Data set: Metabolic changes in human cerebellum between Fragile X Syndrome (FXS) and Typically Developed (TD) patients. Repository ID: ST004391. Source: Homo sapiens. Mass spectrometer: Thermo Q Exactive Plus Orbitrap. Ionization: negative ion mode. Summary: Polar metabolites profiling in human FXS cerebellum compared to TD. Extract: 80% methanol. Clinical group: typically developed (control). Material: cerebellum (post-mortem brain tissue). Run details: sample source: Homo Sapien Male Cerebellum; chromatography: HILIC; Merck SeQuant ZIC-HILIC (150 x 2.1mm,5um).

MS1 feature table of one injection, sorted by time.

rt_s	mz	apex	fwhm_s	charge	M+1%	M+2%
792	116.932	3.5e4	20	-	-	-
792	228.089	3.0e4	3	-	-	-
795	80.964	2.4e5	19	-	-	-
795	137.060	3.8e4	33	-	-	-
795	127.050	2.7e4	17	-	-	-
797	121.028	2.3e5	6	-	-	-
797	115.039	1.9e5	16	1	8	-
797	94.992	1.6e5	32	-	-	-
797	123.044	1.1e5	90	-	-	-
797	162.959	4.4e4	12	-	-	-
798	92.928	1.8e5	198	-	-	-
798	74.992	3.6e4	176	-	-	-
798	116.923	3.5e4	13	-	-	-
800	114.933	2.2e5	12	-	-	-
800	109.039	1.8e5	6	-	-	-
800	91.029	5.4e4	6	-	-	-
800	194.876	3.8e4	198	-	-	-
800	196.894	3.1e4	46	-	-	-
804	190.858	4.7e4	177	-	-	-
805	159.067	1.5e5	10	-	-	-
805	120.056	1.4e5	26	-	-	-
805	118.040	1.3e5	9	-	-	-
805	173.046	8.3e4	9	-	-	-
805	160.051	7.6e4	7	-	-	-
805	198.078	7.1e4	9	-	-	-
805	201.078	6.7e4	9	-	-	-
805	146.035	6.2e4	13	-	-	-
805	216.089	6.1e4	9	-	-	-
805	119.024	6.0e4	10	-	-	-
805	146.071	5.4e4	12	-	-	-
805	116.024	4.9e4	13	-	-	-
805	210.078	4.8e4	6	-	-	-
805	179.056	4.2e4	7	-	-	-
805	174.066	4.0e4	12	-	-	-
805	225.089	3.8e4	4	-	-	-
805	205.073	3.5e4	7	-	-	-
805	244.084	3.4e4	4	-	-	-
805	135.067	3.2e4	7	-	-	-
805	230.068	3.2e4	7	-	-	-
805	232.084	3.0e4	4	-	-	-
805	241.084	2.9e4	4	-	-	-
805	229.084	2.8e4	4	-	-	-
805	255.100	2.7e4	4	-	-	-
805	182.854	2.7e4	17	-	-	-
805	110.999	2.7e4	15	-	-	-
805	243.100	2.6e4	6	-	-	-
807	131.035	2.2e5	7	-	-	-
807	163.062	1.9e5	12	-	-	-
807	157.051	1.7e5	9	-	-	-
807	175.062	1.6e5	15	-	-	-
807	133.051	1.3e5	10	-	-	-
807	150.066	1.3e5	9	-	-	-
807	121.051	1.3e5	12	-	-	-
807	130.040	1.2e5	12	-	-	-
807	189.077	1.1e5	10	-	-	-
807	187.062	1.0e5	12	-	-	-
807	162.066	9.7e4	9	-	-	-
807	172.062	9.6e4	10	-	-	-
807	186.078	9.6e4	19	-	-	-
807	149.046	9.5e4	10	-	-	-
807	202.073	8.6e4	9	-	-	-
807	144.056	7.2e4	9	-	-	-
807	188.057	5.4e4	9	-	-	-
807	158.046	5.2e4	7	-	-	-
807	133.040	5.2e4	10	-	-	-
807	178.061	4.5e4	7	-	-	-
807	139.050	4.3e4	10	-	-	-
807	135.030	4.2e4	12	-	-	-
807	150.030	4.2e4	22	-	-	-
807	193.072	4.0e4	7	-	-	-
807	123.019	3.9e4	12	-	-	-
807	200.094	3.7e4	9	-	-	-
807	120.019	3.5e4	9	-	-	-
807	212.094	3.4e4	7	-	-	-
807	156.056	2.8e4	7	-	-	-
808	148.051	2.4e5	10	-	-	-
808	122.035	2.4e5	10	-	-	-
808	134.035	2.1e5	9	-	-	-
808	146.024	2.0e5	7	-	-	-
808	91.029	1.7e5	17	-	-	-
808	92.024	1.7e5	10	-	-	-
808	107.024	1.4e5	10	-	-	-
808	108.019	1.2e5	9	-	-	-
808	81.044	1.0e5	6	-	-	-
808	147.067	9.9e4	15	-	-	-
808	93.008	9.0e4	9	-	-	-
808	124.050	9.0e4	12	-	-	-
808	110.035	9.0e4	10	-	-	-
808	177.077	8.3e4	10	-	-	-
808	184.062	6.8e4	9	-	-	-
808	160.062	6.5e4	7	-	-	-
808	190.073	5.9e4	10	-	-	-
808	152.046	5.9e4	10	-	-	-
808	134.071	5.0e4	10	-	-	-
808	191.057	4.9e4	7	-	-	-
808	151.050	4.8e4	10	-	-	-
808	140.045	4.7e4	7	-	-	-
808	228.089	4.6e4	7	-	-	-
808	138.030	4.2e4	10	-	-	-
808	137.046	3.6e4	10	-	-	-
808	191.093	3.6e4	10	-	-	-
808	199.062	3.5e4	7	-	-	-
808	161.082	3.4e4	7	-	-	-
808	162.077	3.2e4	9	-	-	-
808	110.043	3.0e4	10	-	-	-
808	204.089	3.0e4	9	-	-	-
808	188.939	2.7e4	48	-	-	-
808	126.030	2.6e4	12	-	-	-
810	206.163	2.8e4	41	-	-	-
811	114.933	2.2e5	31	-	-	-
811	116.930	8.0e4	6	-	-	-
813	131.035	6.8e4	7	-	-	-
814	96.968	2.5e5	6	-	-	-
814	100.984	1.8e5	57	-	-	-
814	94.992	1.7e5	15	-	-	-
814	101.060	1.7e5	30	-	-	-
816	129.055	1.8e5	45	-	-	-
816	162.959	4.7e4	28	-	-	-
817	146.965	2.3e5	32	-	-	-
817	116.930	8.8e4	6	-	-	-
817	172.105	4.0e4	13	-	-	-
817	172.894	2.8e4	15	-	-	-
818	80.964	2.3e5	28	-	-	-
818	134.071	2.6e4	6	-	-	-
820	146.024	2.1e5	15	1	9	-
820	136.051	1.5e5	10	-	-	-
820	131.035	9.8e4	7	-	-	-
820	138.066	4.9e4	13	-	-	-
820	136.918	4.4e4	198	-	-	-
820	135.894	3.3e4	64	-	-	-
823	99.924	7.5e4	36	-	-	-
823	116.923	3.4e4	12	-	-	-
824	132.056	2.3e5	13	-	-	-
824	146.071	4.3e4	17	-	-	-
824	184.062	3.8e4	12	-	-	-
824	212.094	3.0e4	7	-	-	-
826	131.035	1.1e5	6	-	-	-
826	126.030	3.0e4	7	-	-	-
827	94.992	1.7e5	12	-	-	-
827	100.984	1.7e5	4	-	-	-
827	78.958	7.5e4	9	-	-	-
827	216.869	5.1e4	179	-	-	-
827	112.936	3.4e4	10	-	-	-
827	164.115	3.2e4	138	-	-	-
829	115.039	2.2e5	64	-	-	-
830	116.932	3.3e4	23	-	-	-
830	182.854	2.9e4	74	-	-	-
831	162.959	6.3e4	12	-	-	-
833	131.035	1.3e5	6	-	-	-
833	91.029	1.3e5	7	-	-	-
833	198.078	5.6e4	9	-	-	-
833	202.073	5.6e4	9	-	-	-
833	160.051	5.5e4	9	-	-	-
833	188.057	4.4e4	9	-	-	-
833	135.055	4.2e4	7	-	-	-
833	158.046	3.5e4	7	-	-	-
833	228.089	3.5e4	6	-	-	-
833	151.050	2.9e4	16	-	-	-
833	205.072	2.9e4	6	-	-	-
834	98.023	1.7e5	20	-	-	-
834	118.950	3.0e4	97	-	-	-
837	183.967	2.9e4	42	-	-	-
837	141.055	2.9e4	41	-	-	-
837	135.030	2.7e4	12	-	-	-
839	101.060	1.7e5	25	-	-	-
839	120.065	1.5e5	19	-	-	-
839	116.932	3.0e4	7	-	-	-
840	94.992	1.9e5	15	-	-	-
840	162.957	5.8e4	44	-	-	-
842	78.958	7.9e4	20	-	-	-
842	116.923	3.0e4	19	-	-	-
842	107.049	2.7e4	12	-	-	-
842	157.116	2.6e4	13	-	-	-
843	148.051	2.1e5	10	-	-	-
843	136.051	1.9e5	19	-	-	-
843	131.035	1.4e5	6	-	-	-
843	91.029	1.4e5	17	-	-	-
843	150.066	9.8e4	10	-	-	-
843	125.034	8.0e4	12	-	-	-
843	172.062	6.1e4	10	-	-	-
843	93.008	5.5e4	20	-	-	-
843	119.024	4.3e4	13	-	-	-
843	191.057	4.1e4	9	-	-	-
843	150.030	4.0e4	9	-	-	-
843	188.057	3.7e4	6	-	-	-
843	179.056	2.9e4	12	-	-	-
843	193.072	2.9e4	9	-	-	-
843	200.093	2.6e4	9	-	-	-
846	80.964	2.4e5	6	-	-	-
846	120.065	1.4e5	6	-	-	-
847	94.992	2.1e5	13	-	-	-
847	134.071	3.6e4	17	-	-	-
847	196.903	3.1e4	33	-	-	-
847	112.050	3.0e4	84	-	-	-
847	138.030	2.7e4	20	-	-	-
849	131.035	8.7e4	6	-	-	-
849	158.046	2.7e4	10	-	-	-
850	146.024	2.2e5	23	1	12	-
855	80.964	2.2e5	6	-	-	-
855	116.933	2.9e4	9	-	-	-
855	188.939	2.8e4	77	-	-	-
855	152.071	2.6e4	6	-	-	-
856	151.050	2.8e4	12	-	-	-
858	122.032	2.9e4	55	-	-	-
858	115.920	2.7e4	23	-	-	-
859	116.923	2.8e4	12	-	-	-
861	96.968	2.3e5	6	-	-	-
861	145.051	2.1e5	9	-	-	-
861	136.050	1.3e5	6	-	-	-
861	131.035	8.3e4	9	-	-	-
861	150.066	7.8e4	13	-	-	-
862	101.060	1.8e5	41	-	-	-
863	151.039	3.0e4	106	-	-	-
863	191.019	2.9e4	74	-	-	-
863	130.925	2.8e4	39	-	-	-
863	157.115	2.7e4	23	-	-	-
865	216.853	6.1e4	173	-	-	-
865	164.863	3.8e4	180	-	-	-
866	131.035	1.0e5	6	-	-	-
866	177.077	5.4e4	23	-	-	-
868	120.065	1.5e5	20	-	-	-
868	97.028	4.3e4	12	-	-	-
868	116.932	3.2e4	17	-	-	-
869	146.965	2.3e5	22	-	-	-
869	146.024	2.2e5	38	-	-	-
871	198.078	4.9e4	12	-	-	-
871	174.066	3.4e4	13	-	-	-
871	116.923	3.3e4	9	-	-	-
871	226.073	2.7e4	4	-	-	-
871	237.089	2.6e4	4	-	-	-
872	96.968	2.4e5	29	-	-	-
872	116.024	4.2e4	13	-	-	-
874	94.992	2.2e5	19	-	-	-
874	100.984	2.0e5	78	-	-	-
874	108.019	7.5e4	20	-	-	-
874	172.062	6.8e4	17	-	-	-
874	162.959	5.7e4	49	-	-	-
874	201.077	4.7e4	16	-	-	-
874	160.062	4.5e4	6	-	-	-
874	205.072	3.5e4	6	-	-	-
874	137.046	3.1e4	6	-	-	-
874	243.100	2.8e4	6	-	-	-
874	151.050	2.8e4	7	-	-	-
874	110.043	2.6e4	10	-	-	-
875	115.039	2.0e5	9	-	-	-
875	91.029	1.6e5	17	-	-	-
875	131.035	1.5e5	10	-	-	-
875	150.066	1.1e5	15	-	-	-
875	162.066	8.8e4	15	-	-	-
875	124.050	8.8e4	9	-	-	-
875	147.067	7.5e4	17	-	-	-
875	164.046	6.2e4	10	-	-	-
875	152.046	5.7e4	9	-	-	-
875	140.045	4.8e4	9	-	-	-
875	191.057	3.3e4	19	-	-	-
877	80.964	2.4e5	20	-	-	-
877	146.965	2.3e5	36	-	-	-
877	134.894	2.1e5	25	-	-	-
877	144.056	4.9e4	15	-	-	-
877	190.073	4.4e4	19	-	-	-
877	179.056	3.9e4	6	-	-	-
877	120.019	3.2e4	13	-	-	-
877	116.034	2.9e4	7	-	-	-
878	97.028	3.3e4	9	-	-	-
879	168.049	4.1e4	129	-	-	-
879	157.129	2.9e4	6	-	-	-
879	164.115	2.6e4	13	-	-	-
884	108.019	9.9e4	13	-	-	-
884	107.024	9.5e4	12	-	-	-
884	125.035	8.9e4	13	-	-	-
884	138.066	6.1e4	13	-	-	-
884	134.071	4.3e4	13	-	-	-
884	127.050	3.6e4	36	-	-	-
885	138.030	3.4e4	13	-	-	-
887	135.055	3.6e4	13	-	-	-
887	165.077	2.8e4	16	-	-	-
888	116.932	3.0e4	7	-	-	-
888	99.044	3.0e4	134	-	-	-
888	116.923	3.0e4	20	-	-	-
890	174.078	2.7e4	12	-	-	-
891	122.035	2.2e5	13	-	-	-
891	136.051	2.1e5	13	-	-	-
891	148.051	1.9e5	13	-	-	-
891	134.035	1.7e5	13	-	-	-
891	163.062	1.7e5	13	-	-	-
891	131.035	1.5e5	6	-	-	-
891	157.051	1.2e5	12	-	-	-
891	150.066	1.1e5	13	-	-	-
891	175.062	1.1e5	13	-	-	-
891	130.040	1.1e5	12	-	-	-
891	118.040	9.9e4	10	-	-	-
891	105.045	9.6e4	12	-	-	-
891	124.050	9.3e4	13	-	-	-
891	189.077	8.8e4	12	-	-	-
891	149.046	8.4e4	13	-	-	-
891	186.078	8.1e4	13	-	-	-
891	162.066	7.7e4	13	-	-	-
891	147.067	7.4e4	13	-	-	-
891	187.062	7.3e4	12	-	-	-
891	173.046	6.6e4	12	-	-	-
891	202.073	6.3e4	13	-	-	-
891	172.062	6.2e4	12	-	-	-
891	177.077	6.1e4	12	-	-	-
891	152.046	5.8e4	12	-	-	-
891	160.051	5.6e4	13	-	-	-
891	166.061	5.4e4	12	-	-	-
891	144.056	5.4e4	10	-	-	-
891	119.024	5.2e4	4	-	-	-
891	190.073	5.1e4	12	-	-	-
891	198.078	5.0e4	12	-	-	-
891	123.019	4.9e4	10	-	-	-
891	150.030	4.9e4	10	-	-	-
891	201.077	4.9e4	12	-	-	-
891	93.008	4.7e4	12	-	-	-
891	191.057	4.7e4	12	-	-	-
891	216.089	4.6e4	13	-	-	-
891	164.046	4.4e4	13	-	-	-
891	133.040	4.3e4	13	-	-	-
891	146.071	4.3e4	12	-	-	-
891	158.046	4.2e4	10	-	-	-
891	200.094	4.1e4	9	-	-	-
891	225.089	3.9e4	4	-	-	-
891	178.061	3.8e4	12	-	-	-
891	205.073	3.8e4	13	-	-	-
891	184.062	3.8e4	10	-	-	-
891	135.030	3.3e4	13	-	-	-
891	210.078	3.2e4	12	-	-	-
891	204.088	3.0e4	6	-	-	-
891	162.077	2.8e4	7	-	-	-
891	199.062	2.8e4	10	-	-	-
891	176.057	2.7e4	6	-	-	-
891	255.100	2.6e4	10	-	-	-
895	170.996	3.1e4	20	-	-	-
895	157.116	2.7e4	29	-	-	-
897	97.028	3.0e4	10	-	-	-
898	134.894	1.8e5	13	-	-	-
900	92.928	1.6e5	64	-	-	-
900	131.035	1.3e5	6	-	-	-
900	150.030	4.6e4	7	-	-	-
900	201.077	3.3e4	4	-	-	-
900	179.056	3.1e4	9	-	-	-
900	206.163	2.8e4	61	-	-	-
900	108.055	2.7e4	17	-	-	-
901	80.964	2.4e5	6	-	-	-
901	83.024	2.1e5	12	-	-	-
901	202.890	4.0e4	19	-	-	-
903	101.059	1.9e5	23	-	-	-
903	183.102	2.8e4	39	-	-	-
903	197.154	2.7e4	28	-	-	-
904	178.933	3.9e4	94	-	-	-
906	96.968	2.4e5	12	-	-	-
906	115.039	2.2e5	31	-	-	-
906	234.839	3.1e4	9	-	-	-
907	114.933	2.2e5	46	-	-	-
907	91.029	1.6e5	13	-	-	-
908	116.923	3.1e4	28	-	-	-
910	115.039	2.0e5	4	-	-	-
910	161.913	1.1e5	179	-	-	-
910	97.028	3.5e4	9	-	-	-
910	172.969	2.7e4	65	-	-	-
911	152.923	3.0e4	57	-	-	-
913	87.044	1.5e5	86	-	-	-
913	131.035	1.3e5	7	-	-	-
913	210.078	3.0e4	17	-	-	-
914	96.968	2.4e5	7	-	-	-
914	91.029	1.4e5	10	-	-	-
914	123.019	4.4e4	32	-	-	-
914	168.102	3.8e4	298	-	-	-
914	193.072	2.6e4	12	-	-	-
916	133.059	3.0e4	6	-	-	-
917	191.019	2.9e4	42	-	-	-
920	101.059	1.6e5	6	-	-	-
920	82.040	1.3e5	190	-	-	-
920	116.930	7.1e4	10	-	-	-
920	94.003	3.3e4	4	-	-	-
920	157.129	3.0e4	9	-	-	-
920	96.055	2.8e4	12	-	-	-
920	98.035	2.7e4	7	-	-	-
920	164.082	2.6e4	26	-	-	-
922	136.051	2.5e5	15	-	-	-
922	131.035	1.4e5	9	-	-	-
922	150.066	1.3e5	29	-	-	-
922	108.019	1.0e5	28	-	-	-
922	146.071	5.1e4	26	-	-	-
923	120.065	1.3e5	17	-	-	-
923	116.923	3.0e4	10	-	-	-
926	97.028	3.7e4	12	-	-	-
926	122.032	2.8e4	36	-	-	-
926	141.055	2.7e4	17	-	-	-
927	146.965	2.5e5	17	-	-	-
927	116.923	2.9e4	7	-	-	-
927	170.081	2.6e4	32	-	-	-
929	80.964	2.2e5	10	-	-	-
929	131.035	1.9e5	6	-	-	-
929	91.029	1.4e5	10	-	-	-
929	160.051	8.0e4	9	-	-	-
929	133.040	6.8e4	9	-	-	-
929	201.077	5.9e4	9	-	-	-
929	184.062	5.5e4	6	-	-	-
929	214.073	5.3e4	7	-	-	-
